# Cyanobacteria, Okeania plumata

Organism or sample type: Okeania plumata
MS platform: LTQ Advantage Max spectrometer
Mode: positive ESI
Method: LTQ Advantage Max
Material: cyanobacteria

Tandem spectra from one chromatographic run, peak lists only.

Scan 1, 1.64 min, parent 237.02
M/Z	222.67	231.49	213.62	230.77	218.93
rel. int.	1000	343	289	43	33

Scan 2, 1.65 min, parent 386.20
M/Z	371.12	367.78	357.34	376.11	362.42	377.08	368.85	331.25	380.17	374.22
rel. int.	1000	780	744	680	595	533	505	457	406	404

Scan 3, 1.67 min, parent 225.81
M/Z	211.64	220.61	225.65	215.50	193.83	207.91	182.07	129.03	165.74	202.17
rel. int.	1000	892	263	184	163	154	130	118	107	81

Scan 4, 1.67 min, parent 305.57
M/Z	286.98	288.04	245.82	290.34	250.59	276.55	281.70	278.08	283.27	231.02
rel. int.	1000	553	366	339	322	319	292	253	241	236

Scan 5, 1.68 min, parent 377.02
M/Z	359.02	353.68	348.43	368.15	354.66	362.66	316.63	367.48	366.53	341.07
rel. int.	1000	578	465	343	340	327	296	281	269	269

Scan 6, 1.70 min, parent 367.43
M/Z	307.99	175.94	309.05	219.03	176.95
rel. int.	1000	339	152	51	33

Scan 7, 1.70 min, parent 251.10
M/Z	222.78	227.65	232.98	236.73	190.89	245.30	204.98	240.67	242.75	226.92
rel. int.	1000	860	633	552	474	268	209	123	106	77

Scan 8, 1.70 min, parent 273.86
M/Z	256.05	257.10	175.02	250.67	268.39	259.65	215.03	273.78	217.80	243.53
rel. int.	1000	755	560	420	361	349	315	254	233	225

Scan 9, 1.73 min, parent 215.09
M/Z	209.71	210.68	209.01	200.72	172.62	154.67	186.99	196.86	204.71	191.14
rel. int.	1000	261	212	83	65	59	51	47	47	33

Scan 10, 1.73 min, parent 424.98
M/Z	396.34	393.13	415.55	414.45	397.12	406.19	395.56	347.00	378.86	364.73
rel. int.	1000	849	817	793	700	684	679	642	636	635

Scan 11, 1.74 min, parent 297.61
M/Z	278.98	237.69	198.66	280.06	250.95	239.00	282.77	268.94	288.29	236.79
rel. int.	1000	885	873	712	682	653	643	606	538	532

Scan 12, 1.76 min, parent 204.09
M/Z	198.71	194.74	180.70	193.67	144.82	175.89	199.67	176.96	185.83	158.11
rel. int.	1000	231	130	114	113	93	70	70	66	53

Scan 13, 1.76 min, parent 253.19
M/Z	247.57	234.93	229.87	238.59	136.88	119.91	135.94	181.91	224.83	246.86
rel. int.	1000	835	706	680	434	321	271	219	208	180

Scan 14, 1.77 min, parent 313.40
M/Z	254.08	136.84	294.71	276.94	298.14	284.61	281.01	255.11	242.02	303.80
rel. int.	1000	613	562	191	160	148	137	136	116	106

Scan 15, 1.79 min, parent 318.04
M/Z	300.07	147.97	184.82	213.09	228.92	200.80	289.51	308.56	309.49	299.46
rel. int.	1000	616	422	418	387	294	283	250	238	198

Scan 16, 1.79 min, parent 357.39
M/Z	254.11	297.92	255.05	241.97	225.06	286.09	339.17	267.99	342.11	224.05
rel. int.	1000	153	149	125	102	102	94	88	78	62

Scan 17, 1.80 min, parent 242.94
M/Z	224.81	228.67	196.99	222.86	233.82	214.74	234.65	219.99	232.93	199.65
rel. int.	1000	722	703	467	422	381	356	280	208	183

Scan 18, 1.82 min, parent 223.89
M/Z	218.63	200.70	223.93	208.95	213.65	206.03
rel. int.	1000	82	65	51	45	41

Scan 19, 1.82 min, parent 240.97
M/Z	226.63	222.86	240.74	217.65	235.57	230.92	232.31	212.70	83.77	218.73
rel. int.	1000	665	378	337	300	174	151	139	135	88

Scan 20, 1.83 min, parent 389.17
M/Z	371.09	241.97	218.97	270.03	299.98	372.21	327.20	227.11	374.08	129.06
rel. int.	1000	455	432	335	283	251	195	175	113	102

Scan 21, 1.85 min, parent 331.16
M/Z	128.94	313.11	272.10	146.94	311.86	299.01	322.25	316.46	241.95	302.71
rel. int.	1000	428	396	306	302	300	297	296	294	244

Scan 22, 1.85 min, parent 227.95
M/Z	217.58	141.90	181.97	213.75	209.98	211.06	200.08	222.66	218.77	129.01
rel. int.	1000	388	128	121	79	77	72	70	62	61

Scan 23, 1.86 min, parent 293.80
M/Z	284.06	277.14	276.05	129.03	146.96	271.22	265.67	275.21	270.56	293.68
rel. int.	1000	987	669	502	416	408	402	390	294	291

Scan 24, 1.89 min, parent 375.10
M/Z	357.13	213.03	205.01	262.10	243.99	269.82	366.27	356.34	365.58	146.96
rel. int.	1000	386	307	272	222	205	185	142	139	137

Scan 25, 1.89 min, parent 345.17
M/Z	212.93	335.96	326.97	329.97	316.18	286.16	316.86	175.07	129.01	334.73
rel. int.	1000	827	798	748	604	600	497	471	458	431

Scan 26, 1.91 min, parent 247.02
M/Z	117.85	223.66	229.98	115.86	228.95	232.70	241.31	200.97	103.92	218.88
rel. int.	1000	619	401	397	361	175	170	125	112	97

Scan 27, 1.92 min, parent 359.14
M/Z	146.92	226.88	269.99	246.00	198.89	349.85	128.93	189.03	340.99	228.02
rel. int.	1000	827	798	796	792	691	543	468	461	390

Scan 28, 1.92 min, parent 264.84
M/Z	255.93	241.62	246.90	242.67	119.93	255.14	246.09	232.90	247.92	256.59
rel. int.	1000	795	418	289	272	217	206	163	156	134

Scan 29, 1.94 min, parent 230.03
M/Z	161.99	115.87	116.91	183.97	219.79	201.74	211.90
rel. int.	1000	391	338	111	76	66	53

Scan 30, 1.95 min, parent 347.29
M/Z	288.08	313.99	317.13	244.03	331.94	289.13	270.10	279.08	269.17	329.10
rel. int.	1000	312	242	171	140	133	104	98	70	49

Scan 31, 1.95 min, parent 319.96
M/Z	311.35	302.18	301.27	296.81	309.96	310.69	314.25	305.45	287.88	230.90
rel. int.	1000	897	491	445	429	414	323	319	282	255

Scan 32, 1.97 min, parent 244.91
M/Z	221.77	239.34	216.89	85.88	226.81	230.63	115.92	198.98	238.53	235.80
rel. int.	1000	224	221	220	109	90	80	77	65	63

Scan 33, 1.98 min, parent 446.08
M/Z	427.20	436.42	428.11	297.93	295.90	246.04	437.28	429.06	331.97	247.01
rel. int.	1000	635	552	463	444	440	413	283	275	265

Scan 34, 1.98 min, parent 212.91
M/Z	184.89	212.65	115.93	202.76	200.60	195.07	167.10	69.77	190.98	189.77
rel. int.	1000	901	656	600	463	389	341	269	235	221

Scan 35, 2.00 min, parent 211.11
M/Z	183.00	181.96	192.96	168.95	200.56	201.71	187.71	110.94	167.99	190.58
rel. int.	1000	243	184	120	119	102	96	84	83	70

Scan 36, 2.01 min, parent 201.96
M/Z	142.93	145.89	59.72	142.10	183.98	96.88	155.92	173.84	178.62	122.90
rel. int.	1000	421	420	411	317	231	219	169	106	95

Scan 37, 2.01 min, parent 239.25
M/Z	221.02	83.76	204.03	133.96	229.72	215.67	233.66	193.01	224.58	178.93
rel. int.	1000	811	152	123	102	58	55	54	48	45

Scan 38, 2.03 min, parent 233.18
M/Z	214.93	186.98	131.89	73.84	85.82
rel. int.	1000	638	264	193	77

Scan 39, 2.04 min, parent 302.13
M/Z	212.91	226.81	283.95	293.17	292.57	287.98	296.33	184.92	269.87	223.80
rel. int.	1000	167	90	81	56	52	48	45	43	35

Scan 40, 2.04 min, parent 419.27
M/Z	409.82	401.09	402.16	257.17	412.56	270.16	398.53	387.10	404.44	288.14
rel. int.	1000	658	562	404	361	346	255	252	238	228

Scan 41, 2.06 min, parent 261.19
M/Z	131.88	244.04	85.92	243.02	128.94	147.82	146.92	197.96	214.99
rel. int.	1000	308	299	220	126	88	45	38	37

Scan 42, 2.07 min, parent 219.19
M/Z	200.96	172.95	131.86	218.80	190.86	85.71	176.83	142.76	146.82	148.01
rel. int.	1000	898	549	88	86	54	53	40	32	31

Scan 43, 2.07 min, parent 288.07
M/Z	170.91	269.95	271.08	279.73	256.09	175.02	212.83	278.89	264.83	282.63
rel. int.	1000	431	359	202	185	179	166	158	155	125

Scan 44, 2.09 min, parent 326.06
M/Z	307.74	210.92	316.74	317.73	213.15	311.45	312.33	275.20	280.23	281.63
rel. int.	1000	676	477	429	286	265	241	235	208	207

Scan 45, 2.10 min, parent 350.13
M/Z	245.00	332.04	340.80	202.95	335.79	337.62	334.82	343.91	327.49	263.22
rel. int.	1000	905	517	260	204	190	185	183	177	168

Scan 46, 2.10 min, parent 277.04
M/Z	248.72	268.20	258.91	267.54	231.03	253.48	216.82	218.76	255.19	271.17
rel. int.	1000	692	588	499	436	345	340	327	252	247

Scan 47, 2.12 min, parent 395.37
M/Z	385.87	377.00	247.97	366.63	247.17	378.00	386.88	372.91	363.84	351.14
rel. int.	1000	971	816	439	434	428	420	417	385	333

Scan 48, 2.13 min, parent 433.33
M/Z	423.91	415.14	427.00	233.15	420.20	314.14	401.17	411.36	404.74	414.47
rel. int.	1000	786	508	385	335	312	311	303	283	275

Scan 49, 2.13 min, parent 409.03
M/Z	391.27	399.74	390.33	400.74	393.01	398.75	386.69	402.55	396.94	372.60
rel. int.	1000	852	542	491	465	416	382	276	269	251

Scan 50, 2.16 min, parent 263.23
M/Z	115.87	149.88	119.88	85.90	244.92	253.76	239.83	217.04	245.98	248.30
rel. int.	1000	343	276	218	150	87	80	79	78	78

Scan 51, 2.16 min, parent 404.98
M/Z	243.10	395.54	382.69	387.21	404.74	399.43	396.34	374.47	381.09	360.68
rel. int.	1000	376	311	249	240	188	164	122	111	111

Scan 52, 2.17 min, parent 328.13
M/Z	318.80	304.67	305.62	309.96	321.66	296.30	317.78	314.41	243.04	327.78
rel. int.	1000	588	540	537	403	345	345	343	307	284

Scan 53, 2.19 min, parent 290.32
M/Z	272.00	158.98	280.80	176.03	175.02	230.04	284.37	231.10	281.87	273.01
rel. int.	1000	731	599	579	497	455	321	309	260	260

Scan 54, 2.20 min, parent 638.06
M/Z	619.65	620.43	618.62	594.48	625.15	614.33	617.04	628.10	623.21	613.06
rel. int.	1000	887	658	541	518	475	427	383	348	332

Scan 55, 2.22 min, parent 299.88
M/Z	290.73	268.15	168.83	229.06	289.90	291.54	282.26	276.65	277.55	271.71
rel. int.	1000	988	948	818	693	661	552	412	405	393

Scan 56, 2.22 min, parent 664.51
M/Z	642.01	645.99	655.24	654.57	643.05	633.13	646.69	652.02	620.42	633.94
rel. int.	1000	702	441	432	422	411	378	333	315	313

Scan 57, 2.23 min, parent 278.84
M/Z	260.96	233.11	269.88	255.80	165.90	250.84	218.89	269.16	220.27	274.53
rel. int.	1000	687	632	615	535	418	387	386	265	265

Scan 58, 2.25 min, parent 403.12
M/Z	393.72	385.31	396.80	380.15	384.45	381.00	374.48	367.46	388.08	321.64
rel. int.	1000	556	527	497	431	342	341	303	277	274

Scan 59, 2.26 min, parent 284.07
M/Z	266.22	274.99	260.72	268.94	278.68	283.72	275.69	280.13	238.28	265.61
rel. int.	1000	393	241	156	142	116	107	101	99	98

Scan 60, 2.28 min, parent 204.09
M/Z	198.60	193.63	144.87	175.91	157.97	180.79	186.02	199.72	85.74	194.59
rel. int.	1000	465	319	259	154	147	142	105	88	77

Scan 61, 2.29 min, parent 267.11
M/Z	243.57	248.97	165.88	221.04	119.98	242.90	261.51	258.34	252.74	251.71
rel. int.	1000	999	566	216	180	119	85	72	67	58

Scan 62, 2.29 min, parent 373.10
M/Z	364.11	355.00	128.95	283.94	146.98	203.04	241.97	362.22	350.67	367.22
rel. int.	1000	820	708	540	519	506	491	311	305	284

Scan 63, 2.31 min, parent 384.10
M/Z	203.96	366.05	374.80	185.99	222.00	361.92	375.64	355.58	352.05	206.12
rel. int.	1000	381	238	185	121	74	64	63	61	61

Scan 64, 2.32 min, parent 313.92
M/Z	254.09	304.83	291.92	298.40	295.88	255.12	290.51	299.32	291.27	304.06
rel. int.	1000	932	796	574	549	398	396	361	314	305

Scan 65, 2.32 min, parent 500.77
M/Z	491.16	491.95	482.08	456.25	483.14	421.80	384.95	488.45	387.15	485.34
rel. int.	1000	871	670	406	378	336	323	288	275	258

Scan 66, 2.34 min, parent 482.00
M/Z	463.03	472.80	464.13	471.91	319.22	475.43	437.27	476.22	467.48	422.26
rel. int.	1000	611	608	260	229	228	201	187	183	172

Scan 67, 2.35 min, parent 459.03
M/Z	449.85	441.28	440.63	311.96	443.85	453.89	429.56	436.88	446.36	458.99
rel. int.	1000	442	295	267	246	241	234	220	214	211

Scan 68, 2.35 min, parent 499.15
M/Z	481.17	476.91	489.27	480.12	475.90	490.34	383.04	484.47	434.12	417.52
rel. int.	1000	674	581	494	489	359	299	264	198	180

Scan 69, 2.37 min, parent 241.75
M/Z	218.60	241.67	227.41	228.42	232.83	219.61	223.96	196.06	231.80	223.14
rel. int.	1000	639	592	586	545	528	396	271	238	223

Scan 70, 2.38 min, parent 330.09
M/Z	199.00	312.11	229.08	320.69	314.92	171.06	298.14	285.95	297.24	273.76
rel. int.	1000	502	473	425	395	317	306	282	226	211

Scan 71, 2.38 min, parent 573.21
M/Z	426.03	555.18	554.30	560.65	326.87	542.78	564.24	549.69	556.07	563.31
rel. int.	1000	718	322	226	221	204	196	195	194	189

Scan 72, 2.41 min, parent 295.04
M/Z	166.00	119.88	135.96	277.01	278.07	248.94
rel. int.	1000	224	113	92	83	44

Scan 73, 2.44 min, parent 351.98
M/Z	342.75	329.50	333.95	343.66	336.70	255.66	316.40	341.62	328.59	321.40
rel. int.	1000	990	827	389	358	353	331	329	322	316

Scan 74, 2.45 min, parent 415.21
M/Z	364.54	382.91	405.78	396.50	397.12	285.99	400.47	404.94	378.84	346.94
rel. int.	1000	953	621	522	465	400	387	386	360	351

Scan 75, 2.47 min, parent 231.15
M/Z	71.79	131.87	212.92	85.81	184.87	202.81
rel. int.	1000	263	202	139	131	40

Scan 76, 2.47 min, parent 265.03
M/Z	119.88	241.69	166.00	218.93	246.94	241.04	256.06	264.78	117.89	176.74
rel. int.	1000	666	204	191	190	115	59	48	42	39

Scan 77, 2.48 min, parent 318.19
M/Z	186.93	309.45	299.99	201.03	308.51	228.87	312.42	303.75	317.98	147.90
rel. int.	1000	866	796	751	416	278	275	257	256	253

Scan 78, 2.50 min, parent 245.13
M/Z	85.82	221.71	227.00	199.01	239.44	131.87	216.81	221.11
rel. int.	1000	395	141	120	110	82	70	42

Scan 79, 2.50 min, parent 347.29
M/Z	288.06	317.07	313.99	244.09	332.00	270.09	289.09	279.01	269.17	257.03
rel. int.	1000	261	250	168	140	111	106	90	65	42

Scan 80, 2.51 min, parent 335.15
M/Z	325.82	173.05	317.03	312.75	277.02	304.35	319.69	326.73	335.25	328.57
rel. int.	1000	785	443	315	245	238	192	187	184	184

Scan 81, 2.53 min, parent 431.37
M/Z	413.08	421.88	284.02	260.99	269.16	311.97	386.76	409.33	408.59	299.83
rel. int.	1000	650	428	377	335	302	296	294	287	281

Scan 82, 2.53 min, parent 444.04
M/Z	434.35	426.28	386.69	425.22	435.39	421.93	343.59	406.96	385.71	399.10
rel. int.	1000	620	491	466	428	386	385	355	336	326

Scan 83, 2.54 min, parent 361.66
M/Z	343.08	352.31	332.57	303.80	229.94	339.15	344.09	316.93	333.54	346.90
rel. int.	1000	943	659	589	569	509	451	445	405	365

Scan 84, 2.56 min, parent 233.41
M/Z	214.93	187.02	219.40	204.72	211.32	209.67	217.15	215.98	218.48	131.92
rel. int.	1000	478	348	259	228	224	193	191	181	181

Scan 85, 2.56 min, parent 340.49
M/Z	208.99	322.18	330.99	282.57	294.13	313.56	323.20	328.64	262.13	253.16
rel. int.	1000	251	160	115	85	82	77	52	51	51

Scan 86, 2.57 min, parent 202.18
M/Z	142.86	184.11	59.81	141.96	201.85	173.86	174.93	105.66	96.75	155.99
rel. int.	1000	458	305	270	205	181	174	170	147	135

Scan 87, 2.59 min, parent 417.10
M/Z	408.31	335.72	399.18	394.88	407.50	366.27	384.81	359.39	364.61	395.90
rel. int.	1000	621	559	558	521	486	428	422	315	309

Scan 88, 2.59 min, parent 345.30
M/Z	335.76	326.89	334.00	287.04	345.41	334.95	337.92	297.20	330.31	324.25
rel. int.	1000	385	332	317	314	307	263	245	240	212

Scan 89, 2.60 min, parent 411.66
M/Z	402.34	393.07	382.59	353.72	396.35	403.24	389.03	401.39	395.28	375.00
rel. int.	1000	690	502	428	352	308	307	269	256	252

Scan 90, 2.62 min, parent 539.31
M/Z	521.06	472.59	529.82	377.21	473.35	359.11	494.83	528.67	533.89	457.81
rel. int.	1000	340	340	315	313	302	294	271	216	202

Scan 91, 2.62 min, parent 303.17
M/Z	285.14	288.08	244.09	147.82	129.84	144.00	290.97	293.97	215.97	257.19
rel. int.	1000	985	646	601	507	472	299	291	279	265

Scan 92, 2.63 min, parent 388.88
M/Z	371.06	379.13	380.09	352.07	331.27	369.98	332.21	374.41	188.93	299.87
rel. int.	1000	995	896	685	570	446	401	377	315	292

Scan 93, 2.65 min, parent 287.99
M/Z	174.04	270.06	278.96	170.97	238.77	271.11	175.07	239.81	156.99	230.08
rel. int.	1000	849	763	718	601	585	495	402	381	330

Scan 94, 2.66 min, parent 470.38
M/Z	452.17	426.11	461.37	454.94	448.07	451.25	459.62	403.84	412.71	445.97
rel. int.	1000	546	415	358	334	302	294	254	230	215

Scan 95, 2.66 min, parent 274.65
M/Z	256.04	269.80	257.08	268.86	260.00	246.82	265.23	259.08	115.98	160.99
rel. int.	1000	921	833	700	622	535	514	436	397	381

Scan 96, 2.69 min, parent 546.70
M/Z	528.16	457.17	536.93	502.34	398.82	480.70	525.48	263.10	479.80	535.48
rel. int.	1000	669	604	521	517	485	441	405	324	305

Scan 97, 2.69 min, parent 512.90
M/Z	494.27	446.56	504.49	503.54	502.93	467.80	495.14	483.29	498.02	490.28
rel. int.	1000	606	525	478	454	437	413	357	345	336

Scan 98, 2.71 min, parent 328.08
M/Z	318.62	324.84	309.50	313.06	305.71	278.83	314.40	270.12	310.19	304.68
rel. int.	1000	604	471	448	425	387	368	329	292	281

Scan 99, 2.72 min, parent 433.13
M/Z	366.65	424.33	414.71	417.48	423.54	418.60	398.59	410.72	375.49	388.19
rel. int.	1000	895	797	540	519	487	354	352	331	325

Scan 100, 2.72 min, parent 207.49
M/Z	188.91	189.91	179.14	136.94	202.90	201.14	123.01	184.28	165.08	146.99
rel. int.	1000	998	666	645	618	490	371	329	309	293
